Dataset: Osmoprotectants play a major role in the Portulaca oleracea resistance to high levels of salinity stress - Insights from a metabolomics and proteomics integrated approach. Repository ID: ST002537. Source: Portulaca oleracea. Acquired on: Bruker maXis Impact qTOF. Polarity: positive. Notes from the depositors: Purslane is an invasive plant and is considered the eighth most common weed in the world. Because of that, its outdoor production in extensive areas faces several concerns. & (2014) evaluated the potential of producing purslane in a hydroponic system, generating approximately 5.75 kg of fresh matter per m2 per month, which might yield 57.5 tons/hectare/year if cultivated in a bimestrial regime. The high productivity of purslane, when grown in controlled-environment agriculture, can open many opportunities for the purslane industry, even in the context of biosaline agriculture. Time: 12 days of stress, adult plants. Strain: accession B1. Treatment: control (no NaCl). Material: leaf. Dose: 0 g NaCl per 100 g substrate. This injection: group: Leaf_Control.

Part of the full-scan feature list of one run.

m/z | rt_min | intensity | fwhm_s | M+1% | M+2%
453.335 | 3.11 | 3.3e3 | 8 | 41 | -
779.541 | 3.12 | 3.7e3 | 11 | - | -
409.384 | 3.12 | 2.6e3 | 14 | - | -
447.381 | 3.13 | 2.0e3 | 9 | - | -
451.358 | 3.16 | 3.0e3 | 8 | 35 | -
777.541 | 3.17 | 1.9e3 | 8 | - | -
782.572 | 3.17 | 1.4e5 | 9 | - | -
692.523 | 3.17 | 2.5e3 | 8 | - | -
965.619 | 3.18 | 1.8e4 | 8 | 61 | 22
804.553 | 3.18 | 8.0e3 | 10 | 48 | 18
960.664 | 3.19 | 1.3e4 | 8 | 61 | 23
405.374 | 3.19 | 2.3e3 | 10 | 44 | -
783.575 | 3.20 | 6.6e4 | 9 | 28 | 6
775.535 | 3.20 | 9.6e3 | 8 | 58 | -
791.508 | 3.20 | 4.5e3 | 9 | 63 | 33
981.593 | 3.20 | 2.1e3 | 8 | 69 | 46
940.529 | 3.20 | 1.8e3 | 11 | - | -
490.475 | 3.21 | 5.6e3 | 7 | 35 | -
770.579 | 3.21 | 5.2e3 | 8 | 68 | 19
788.625 | 3.24 | 2.8e3 | 7 | 57 | -
801.550 | 3.25 | 3.3e4 | 9 | 52 | 15
810.608 | 3.25 | 2.6e3 | 8 | 56 | -
817.524 | 3.26 | 1.6e4 | 9 | 53 | 21
916.607 | 3.27 | 4.4e3 | 9 | - | -
617.515 | 3.27 | 2.0e3 | 10 | 61 | -
481.367 | 3.27 | 2.0e3 | 8 | 42 | -
796.595 | 3.27 | 2.1e4 | 8 | 56 | 18
465.392 | 3.27 | 5.0e3 | 8 | - | -
471.796 | 3.28 | 2.5e3 | 4 | - | -
489.808 | 3.28 | 2.2e3 | 3 | - | -
910.648 | 3.29 | 5.2e3 | 8 | 71 | 22
443.411 | 3.29 | 3.4e3 | 8 | - | -
425.400 | 3.29 | 2.4e3 | 8 | - | -
915.603 | 3.30 | 9.0e3 | 8 | - | -
469.330 | 3.34 | 2.7e3 | 41 | - | -
732.555 | 3.40 | 2.1e3 | 11 | - | -
936.664 | 3.41 | 5.8e3 | 8 | 58 | -
941.619 | 3.42 | 1.1e4 | 8 | 52 | 19
418.376 | 3.46 | 2.3e3 | 6 | - | -
738.506 | 3.47 | 2.4e3 | 8 | 58 | -
438.348 | 3.48 | 2.5e3 | 6 | - | -
716.524 | 3.49 | 1.5e4 | 8 | 46 | 20
417.372 | 3.49 | 6.7e3 | 8 | - | -
454.322 | 3.49 | 6.0e3 | 8 | 45 | -
415.358 | 3.49 | 5.1e3 | 8 | - | -
416.366 | 3.50 | 1.0e4 | 8 | - | -
760.578 | 3.51 | 1.6e4 | 10 | - | -
651.439 | 3.51 | 5.1e3 | 8 | 57 | 21
635.465 | 3.51 | 3.4e3 | 8 | 45 | -
630.510 | 3.53 | 4.8e3 | 7 | 46 | -
781.556 | 3.53 | 4.1e3 | 11 | - | -
848.541 | 3.53 | 2.1e3 | 9 | 64 | -
651.439 | 3.54 | 5.1e3 | 8 | 57 | 21
471.796 | 3.54 | 2.0e3 | 2 | - | -
758.572 | 3.55 | 1.3e5 | 9 | 47 | -
761.580 | 3.55 | 3.6e3 | 11 | 24 | -
916.528 | 3.55 | 2.7e3 | 8 | - | -
780.554 | 3.56 | 8.8e3 | 11 | - | -
969.641 | 3.61 | 2.4e3 | 10 | - | -
742.540 | 3.62 | 4.5e3 | 8 | 58 | 18
967.636 | 3.64 | 9.8e3 | 9 | - | -
962.679 | 3.66 | 5.6e3 | 9 | 64 | 26
784.587 | 3.66 | 9.3e4 | 19 | 51 | 14
968.639 | 3.66 | 5.5e3 | 9 | - | -
772.595 | 3.68 | 3.8e3 | 8 | 57 | 22
777.550 | 3.69 | 8.4e3 | 8 | 55 | 21
806.569 | 3.69 | 5.8e3 | 17 | 62 | -
793.525 | 3.69 | 4.6e3 | 8 | 48 | 21
942.544 | 3.69 | 1.9e3 | 10 | - | -
874.557 | 3.70 | 1.9e3 | 7 | 51 | -
946.483 | 3.79 | 2.6e3 | 8 | - | -
906.516 | 3.81 | 7.4e3 | 9 | - | -
803.566 | 3.82 | 1.2e4 | 8 | 65 | 20
819.540 | 3.82 | 5.7e3 | 8 | 44 | 24
798.611 | 3.83 | 6.2e3 | 9 | 55 | -
945.480 | 3.83 | 3.8e3 | 8 | - | -
907.524 | 3.85 | 4.3e4 | 8 | 71 | 43
929.506 | 3.85 | 9.0e3 | 9 | 75 | 42
485.361 | 3.91 | 3.5e3 | 9 | - | -
421.403 | 3.91 | 3.1e3 | 9 | 40 | -
381.410 | 3.91 | 3.0e3 | 8 | - | -
883.746 | 3.96 | 2.2e3 | 8 | - | -
468.338 | 3.96 | 1.9e4 | 9 | - | -
469.342 | 3.96 | 1.2e4 | 10 | 36 | 14
772.588 | 3.96 | 2.5e3 | 11 | 52 | -
452.364 | 3.97 | 9.0e3 | 9 | - | -
431.389 | 3.98 | 1.1e5 | 9 | 34 | 6
445.369 | 3.98 | 1.5e4 | 10 | 40 | 14
453.370 | 3.98 | 9.1e3 | 8 | 33 | -
881.738 | 3.98 | 5.7e3 | 9 | 73 | -
897.713 | 3.98 | 2.7e3 | 8 | 87 | 38
501.335 | 3.98 | 2.5e3 | 8 | - | -
429.374 | 3.99 | 8.7e4 | 8 | - | -
430.381 | 3.99 | 8.1e4 | 9 | - | -
819.541 | 4.02 | 3.2e3 | 8 | - | -
734.571 | 4.02 | 2.0e3 | 10 | 61 | -
804.570 | 4.03 | 4.5e3 | 9 | - | -
329.173 | 4.03 | 2.4e3 | 175 | - | -
817.662 | 4.04 | 4.7e3 | 9 | 38 | -
519.509 | 4.06 | 2.9e3 | 9 | - | -
838.640 | 4.06 | 1.3e4 | 9 | 57 | -
816.658 | 4.07 | 8.3e3 | 10 | - | -
854.615 | 4.07 | 3.3e3 | 7 | - | -
518.506 | 4.08 | 6.9e3 | 8 | - | -
632.527 | 4.08 | 6.2e3 | 8 | 41 | -
637.481 | 4.08 | 5.3e3 | 8 | 51 | 22
653.456 | 4.09 | 8.0e3 | 7 | 45 | 20
718.540 | 4.09 | 7.3e3 | 9 | - | -
943.636 | 4.10 | 3.2e3 | 7 | 47 | 25
855.620 | 4.11 | 2.2e3 | 9 | - | -
719.543 | 4.11 | 4.0e3 | 9 | - | -
762.594 | 4.13 | 1.9e4 | 10 | - | -
918.544 | 4.14 | 2.9e3 | 10 | 62 | 24
850.557 | 4.14 | 2.5e3 | 10 | 52 | -
798.543 | 4.14 | 2.0e3 | 12 | - | -
782.569 | 4.15 | 9.4e3 | 11 | 50 | -
760.588 | 4.16 | 1.5e5 | 10 | 43 | -
763.597 | 4.16 | 4.1e3 | 12 | 26 | -
471.442 | 4.18 | 1.9e3 | 7 | - | -
413.268 | 4.24 | 8.9e3 | 573 | - | -
969.652 | 4.26 | 4.2e3 | 9 | 62 | -
964.697 | 4.26 | 2.5e3 | 8 | - | -
795.541 | 4.28 | 3.6e3 | 9 | - | -
774.611 | 4.31 | 3.9e3 | 8 | - | -
809.587 | 4.31 | 3.2e3 | 17 | - | -
779.566 | 4.32 | 7.8e3 | 9 | 54 | 23
471.797 | 4.33 | 2.3e3 | 11 | - | -
786.603 | 4.34 | 7.3e4 | 15 | 49 | -
775.615 | 4.34 | 1.9e3 | 9 | - | -
744.555 | 4.35 | 3.4e3 | 10 | 51 | -
489.808 | 4.37 | 2.5e3 | 11 | - | -
808.585 | 4.38 | 3.9e3 | 17 | - | -
429.242 | 4.40 | 5.5e3 | 81 | - | -
445.369 | 4.45 | 2.7e3 | 11 | 43 | -
805.583 | 4.49 | 6.4e3 | 16 | 55 | -
821.557 | 4.50 | 3.2e3 | 14 | 56 | -
800.627 | 4.51 | 4.3e3 | 11 | 51 | 22
533.414 | 4.51 | 2.4e3 | 9 | 48 | -
517.439 | 4.52 | 1.9e3 | 8 | 48 | -
852.656 | 4.54 | 2.4e3 | 11 | 55 | 30
701.412 | 4.55 | 9.2e3 | 9 | 51 | 21
663.456 | 4.56 | 4.6e4 | 9 | 48 | 14
680.482 | 4.57 | 1.8e4 | 9 | 51 | 15
685.438 | 4.58 | 7.3e3 | 9 | 54 | -
629.456 | 4.63 | 1.7e4 | 9 | 51 | 22
592.504 | 4.63 | 2.1e3 | 9 | - | -
613.482 | 4.64 | 1.5e4 | 9 | 41 | 11
608.527 | 4.64 | 1.1e4 | 9 | 48 | 12
591.500 | 4.64 | 2.9e3 | 9 | - | -
774.604 | 4.64 | 2.6e3 | 13 | 52 | -
313.275 | 4.66 | 2.1e3 | 11 | - | -
655.472 | 4.72 | 8.3e3 | 10 | 46 | -
639.498 | 4.72 | 7.3e3 | 10 | 49 | -
634.542 | 4.72 | 7.2e3 | 10 | 49 | 14
463.414 | 4.75 | 3.5e3 | 9 | - | -
423.421 | 4.76 | 3.7e3 | 10 | 46 | -
479.388 | 4.76 | 1.9e3 | 9 | 42 | -
441.432 | 4.79 | 2.2e3 | 9 | - | -
294.939 | 4.81 | 3.8e3 | 65 | - | -
427.395 | 4.83 | 4.2e3 | 12 | - | -
812.619 | 4.84 | 1.9e3 | 10 | 53 | -
429.374 | 4.87 | 7.4e3 | 14 | 31 | -
784.585 | 4.94 | 1.9e4 | 11 | - | -
920.560 | 4.94 | 5.8e3 | 11 | 60 | 18
800.559 | 4.94 | 4.2e3 | 11 | - | -
852.573 | 4.95 | 5.1e3 | 11 | 46 | -
762.604 | 4.96 | 4.4e5 | 10 | 38 | 10
785.588 | 4.96 | 1.1e4 | 11 | - | -
801.562 | 4.97 | 2.2e3 | 12 | 59 | -
383.369 | 5.02 | 4.1e3 | 11 | 35 | -
866.672 | 5.06 | 2.0e4 | 10 | 59 | 19
882.645 | 5.07 | 5.1e3 | 11 | 59 | 28
844.690 | 5.08 | 1.4e4 | 10 | 58 | 23
810.600 | 5.12 | 2.7e3 | 13 | - | -
788.619 | 5.15 | 4.1e4 | 12 | 49 | 15
810.600 | 5.15 | 2.7e3 | 13 | 54 | -
427.395 | 5.18 | 4.6e3 | 11 | - | -
585.358 | 5.21 | 7.1e3 | 632 | - | -
759.222 | 5.24 | 1.9e3 | 5 | - | -
444.422 | 5.29 | 3.5e3 | 11 | - | -
632.475 | 5.31 | 4.8e3 | 11 | 50 | 21
449.377 | 5.32 | 3.4e3 | 11 | - | -
465.351 | 5.33 | 2.9e3 | 12 | - | -
631.472 | 5.34 | 1.2e4 | 10 | - | -
615.498 | 5.35 | 1.3e4 | 10 | 49 | -
610.543 | 5.35 | 1.2e4 | 10 | 49 | 13
313.275 | 5.35 | 4.2e3 | 6 | - | -
409.384 | 5.35 | 3.2e3 | 18 | 36 | -
337.275 | 5.35 | 2.4e3 | 9 | - | -
575.505 | 5.35 | 1.9e3 | 7 | 42 | -
807.598 | 5.36 | 5.1e3 | 10 | 55 | -
802.643 | 5.36 | 2.6e3 | 6 | 55 | -
823.572 | 5.36 | 2.0e3 | 4 | - | -
569.383 | 5.40 | 6.3e3 | 92 | 51 | -
381.299 | 5.43 | 2.1e3 | 56 | - | -
397.384 | 5.45 | 1.8e4 | 10 | 38 | 7
636.558 | 5.45 | 4.9e3 | 10 | - | -
435.276 | 5.46 | 3.6e3 | 230 | - | -
547.402 | 5.47 | 9.2e3 | 369 | - | -
437.377 | 5.47 | 2.1e3 | 5 | - | -
